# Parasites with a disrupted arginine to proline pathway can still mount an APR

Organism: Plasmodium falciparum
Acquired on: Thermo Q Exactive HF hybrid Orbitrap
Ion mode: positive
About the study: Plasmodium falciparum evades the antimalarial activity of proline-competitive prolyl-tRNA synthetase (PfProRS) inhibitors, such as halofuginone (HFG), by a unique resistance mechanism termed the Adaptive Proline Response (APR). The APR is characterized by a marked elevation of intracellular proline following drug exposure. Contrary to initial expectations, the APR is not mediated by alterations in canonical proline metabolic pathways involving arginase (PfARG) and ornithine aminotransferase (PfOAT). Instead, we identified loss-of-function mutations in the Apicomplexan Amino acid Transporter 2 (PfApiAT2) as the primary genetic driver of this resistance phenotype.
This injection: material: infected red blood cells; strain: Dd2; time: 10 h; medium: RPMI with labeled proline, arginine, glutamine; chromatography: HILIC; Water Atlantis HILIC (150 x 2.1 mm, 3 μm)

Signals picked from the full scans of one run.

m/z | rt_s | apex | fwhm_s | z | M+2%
674.196 | 234 | 3.8e5 | 17 | - | -
141.000 | 234 | 3.6e5 | 6 | - | -
184.985 | 234 | 6.5e5 | 15 | 1 | 38
153.077 | 234 | 5.4e5 | 10 | - | -
668.147 | 235 | 6.6e5 | 9 | 1 | 36
100.076 | 236 | 2.8e6 | 2 | - | -
118.065 | 236 | 4.4e5 | 6 | - | -
196.169 | 236 | 2.7e6 | 20 | 1 | -
632.170 | 236 | 1.8e6 | 6 | 1 | 8
195.088 | 236 | 1.5e6 | 4 | - | -
250.987 | 236 | 1.4e6 | 3 | 1 | -
685.173 | 236 | 1.4e6 | 6 | 1 | 27
151.096 | 236 | 5.2e5 | 2 | - | -
151.096 | 237 | 7.9e5 | 1 | - | -
187.225 | 238 | 1.2e6 | 2 | - | -
102.128 | 238 | 6.4e5 | 2 | - | -
666.132 | 238 | 3.9e5 | 11 | - | -
250.987 | 239 | 1.4e6 | 2 | - | -
74.096 | 239 | 3.8e5 | 2 | - | -
195.088 | 239 | 1.4e6 | 1 | - | -
692.227 | 240 | 1.2e6 | 5 | 1 | 10
745.231 | 240 | 9.1e5 | 5 | 1 | 28
158.027 | 240 | 1.0e6 | 5 | - | -
74.096 | 240 | 4.4e5 | 2 | - | -
102.128 | 241 | 5.9e5 | 2 | - | -
195.088 | 241 | 1.3e6 | 2 | - | -
80.948 | 241 | 5.3e5 | 2 | - | -
172.956 | 241 | 4.8e5 | 16 | - | -
187.225 | 241 | 1.4e6 | 2 | - | -
102.128 | 242 | 6.2e5 | 3 | - | -
195.088 | 242 | 1.3e6 | 2 | - | -
184.985 | 243 | 5.2e5 | 4 | - | -
153.077 | 243 | 4.6e5 | 5 | - | -
141.000 | 243 | 4.3e5 | 6 | - | -
194.067 | 243 | 4.2e5 | 4 | - | -
250.987 | 244 | 1.5e6 | 5 | - | -
195.088 | 244 | 1.3e6 | 3 | - | -
187.225 | 244 | 1.7e6 | 4 | - | -
151.096 | 244 | 1.5e6 | 13 | 1 | -
194.067 | 244 | 4.7e5 | 2 | - | -
102.128 | 244 | 6.0e5 | 2 | - | -
197.173 | 244 | 3.6e5 | 5 | - | -
250.987 | 245 | 1.4e6 | 3 | - | -
177.043 | 245 | 4.0e5 | 17 | - | -
141.000 | 246 | 3.8e5 | 5 | - | -
194.067 | 246 | 4.8e5 | 2 | - | -
74.096 | 246 | 3.8e5 | 7 | - | -
195.088 | 246 | 1.2e6 | 2 | - | -
279.093 | 246 | 1.1e6 | 40 | - | -
184.985 | 247 | 4.8e5 | 8 | - | -
153.077 | 248 | 4.1e5 | 6 | - | -
250.987 | 248 | 1.4e6 | 5 | - | -
194.067 | 248 | 5.2e5 | 2 | 1 | -
118.065 | 248 | 4.5e5 | 3 | - | -
100.075 | 249 | 2.7e6 | 7 | - | -
196.169 | 249 | 2.5e6 | 12 | 1 | 1
195.088 | 249 | 1.2e6 | 8 | - | -
114.091 | 249 | 1.1e6 | 1 | - | -
118.065 | 249 | 4.6e5 | 2 | - | -
100.076 | 249 | 2.6e6 | 1 | - | -
130.159 | 249 | 3.6e5 | 1 | - | -
100.076 | 251 | 2.7e6 | 2 | - | -
114.091 | 251 | 1.0e6 | 5 | - | -
130.159 | 251 | 3.8e5 | 2 | - | -
158.027 | 251 | 9.6e5 | 2 | - | -
74.096 | 251 | 4.2e5 | 5 | - | -
664.197 | 253 | 7.3e5 | 4 | 1 | 8
717.200 | 253 | 4.4e5 | 5 | 1 | 34
250.987 | 254 | 1.4e6 | 3 | - | -
153.077 | 254 | 3.5e5 | 18 | - | -
187.225 | 254 | 2.6e6 | 2 | - | -
139.050 | 254 | 6.2e5 | 5 | - | -
184.985 | 254 | 4.3e5 | 4 | - | -
172.133 | 254 | 3.8e5 | 35 | - | -
672.161 | 254 | 4.8e5 | 6 | - | -
177.043 | 254 | 4.7e5 | 10 | - | -
100.075 | 255 | 2.5e6 | 1 | - | -
671.158 | 255 | 1.2e6 | 6 | - | -
619.158 | 255 | 8.2e5 | 6 | 1 | 4
114.091 | 255 | 7.1e5 | 1 | - | -
656.127 | 255 | 4.9e5 | 7 | - | -
673.154 | 255 | 3.6e5 | 6 | - | -
130.159 | 256 | 6.1e5 | 2 | - | -
118.065 | 256 | 4.8e5 | 4 | - | -
141.000 | 256 | 4.2e5 | 10 | - | -
618.154 | 256 | 2.2e6 | 7 | - | -
144.081 | 256 | 4.1e5 | 6 | - | -
74.096 | 256 | 3.7e5 | 8 | - | -
654.131 | 257 | 1.7e6 | 6 | 1 | -
664.160 | 257 | 1.3e6 | 5 | 1 | 10
250.987 | 257 | 1.2e6 | 4 | - | -
717.163 | 257 | 8.4e5 | 5 | 1 | 29
130.159 | 257 | 6.4e5 | 2 | - | -
125.090 | 258 | 1.1e6 | 2 | 1 | -
700.136 | 258 | 4.9e5 | 6 | 1 | 28
187.225 | 259 | 3.3e6 | 5 | - | -
177.043 | 259 | 6.1e5 | 12 | - | -
102.128 | 259 | 4.9e5 | 4 | - | -
100.075 | 260 | 2.6e6 | 1 | - | -
118.065 | 260 | 5.4e5 | 2 | - | -
